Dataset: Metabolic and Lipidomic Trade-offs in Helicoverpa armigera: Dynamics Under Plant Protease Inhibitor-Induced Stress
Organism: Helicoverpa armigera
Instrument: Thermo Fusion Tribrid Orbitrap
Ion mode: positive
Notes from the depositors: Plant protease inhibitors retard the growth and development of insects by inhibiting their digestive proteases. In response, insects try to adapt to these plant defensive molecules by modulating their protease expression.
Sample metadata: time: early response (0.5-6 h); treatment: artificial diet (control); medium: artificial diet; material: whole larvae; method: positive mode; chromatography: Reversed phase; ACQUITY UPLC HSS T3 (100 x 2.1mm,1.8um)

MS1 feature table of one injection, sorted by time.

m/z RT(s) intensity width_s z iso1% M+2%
270.243 366 5.3e4 15 - - -
406.293 366 5.3e4 13 - - -
730.489 368 3.2e5 11 1 51 14
631.456 368 2.2e5 35 1 47 -
431.384 368 1.2e5 17 1 26 -
538.387 368 1.0e5 15 1 40 -
668.510 368 6.3e4 24 - - -
635.426 368 5.7e4 32 - - -
645.414 368 4.9e4 30 - - -
510.392 368 4.9e4 11 - - -
735.445 370 1.7e5 13 1 44 -
494.405 370 6.9e4 11 - - -
832.511 370 4.6e4 19 - - -
652.515 372 7.3e4 28 1 38 -
651.495 372 6.8e4 34 1 57 -
535.400 372 4.5e4 13 - - -
790.560 373 1.7e5 26 - - -
683.450 373 1.3e5 37 1 44 -
575.468 373 6.5e4 20 - - -
662.470 373 4.6e4 39 - - -
395.352 373 4.5e4 17 - - -
656.511 375 7.7e4 26 - - -
838.558 375 7.5e4 41 - - -
450.379 375 5.8e4 15 - - -
684.505 375 4.9e4 54 - - -
615.461 375 4.6e4 32 - - -
398.436 379 4.7e4 15 - - -
326.305 379 4.3e4 16 - - -
372.347 381 1.4e5 13 1 22 -
394.329 381 1.2e5 15 - - -
411.308 381 8.0e4 18 - - -
703.455 383 7.0e4 29 1 45 -
709.537 383 5.9e4 25 1 35 -
794.533 383 4.4e4 18 1 37 -
516.405 384 1.2e6 11 1 35 5
421.346 384 6.7e5 11 1 32 -
687.481 384 6.5e5 31 1 42 6
439.357 384 3.0e5 11 1 30 -
544.436 384 2.3e5 13 1 23 -
543.416 384 1.9e5 15 1 36 -
